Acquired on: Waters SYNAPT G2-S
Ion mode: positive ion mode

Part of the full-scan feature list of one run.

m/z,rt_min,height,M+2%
273.155,0.64,1.5e3,-
158.027,0.64,1.2e3,-
236.998,0.64,1.0e3,-
444.985,0.64,1.0e3,-
232.028,0.64,8.2e2,-
423.012,0.66,8.1e3,-
341.047,0.66,7.1e3,-
250.038,0.66,5.2e3,-
393.983,0.66,4.9e3,-
409.022,0.66,3.8e3,-
391.027,0.66,3.2e3,-
258.097,0.66,2.0e3,-
389.020,0.66,1.9e3,-
204.032,0.66,1.8e3,-
212.007,0.66,1.8e3,-
375.053,0.66,1.2e3,-
201.956,0.66,9.6e2,-
202.071,0.66,3.8e2,-
160.042,0.66,3.7e2,-
361.172,0.68,7.8e3,-
171.077,0.68,6.0e3,-
287.138,0.68,3.4e3,-
248.113,0.68,3.1e3,-
429.079,0.68,2.7e3,-
195.076,0.68,2.7e3,-
214.071,0.68,2.2e3,-
160.060,0.68,1.8e3,-
269.054,0.68,1.4e3,-
262.104,0.68,8.1e2,-
117.074,0.68,7.7e2,-
219.098,0.68,7.0e2,-
197.082,0.68,5.7e2,-
321.116,0.69,8.0e3,-
155.045,0.69,7.7e3,-
337.090,0.69,7.4e3,-
121.040,0.69,7.4e3,-
245.077,0.69,4.5e3,-
269.074,0.69,4.3e3,-
157.097,0.69,4.2e3,-
189.123,0.69,3.8e3,-
185.092,0.69,3.0e3,-
111.055,0.69,2.3e3,-
167.045,0.69,2.3e3,-
175.119,0.69,2.3e3,-
156.077,0.69,2.0e3,-
148.096,0.69,1.2e3,-
178.087,0.69,1.0e3,-
148.040,0.69,9.9e2,-
229.081,0.69,8.3e2,-
155.081,0.71,7.8e3,-
156.066,0.71,7.6e3,-
243.145,0.71,7.0e3,-
145.050,0.71,6.7e3,-
331.161,0.71,6.0e3,-
142.086,0.71,5.2e3,-
168.066,0.71,5.1e3,-
141.066,0.71,5.0e3,-
351.159,0.71,5.0e3,-
172.097,0.71,4.9e3,-
137.046,0.71,4.3e3,-
223.108,0.71,4.3e3,-
259.165,0.71,4.3e3,-
332.135,0.71,4.0e3,-
203.139,0.71,3.8e3,-
112.051,0.71,3.7e3,-
348.070,0.71,3.0e3,-
154.086,0.71,3.0e3,-
152.071,0.71,2.9e3,-
507.060,0.71,2.8e3,-
154.050,0.71,2.6e3,-
137.060,0.71,2.2e3,-
216.123,0.71,2.1e3,-
276.108,0.71,2.1e3,-
156.102,0.71,2.1e3,-
166.086,0.71,1.9e3,-
219.134,0.71,1.8e3,-
291.105,0.71,1.7e3,-
394.073,0.71,1.6e3,-
190.108,0.71,1.3e3,-
246.134,0.71,9.2e2,-
108.044,0.71,8.5e2,-
212.092,0.71,8.4e2,-
240.086,0.71,7.8e2,-
202.108,0.71,6.2e2,-
224.140,0.71,6.2e2,-
159.029,0.71,5.1e2,-
201.123,0.71,4.1e2,-
207.113,0.73,8.3e3,-
149.046,0.73,7.4e3,-
290.124,0.73,6.2e3,-
138.055,0.73,4.7e3,-
409.074,0.73,4.0e3,-
244.118,0.73,3.7e3,-
393.101,0.73,3.3e3,-
243.098,0.73,2.2e3,-
280.139,0.73,2.1e3,-
442.192,0.73,2.0e3,-
200.092,0.73,2.0e3,-
186.113,0.73,2.0e3,-
267.098,0.73,1.9e3,-
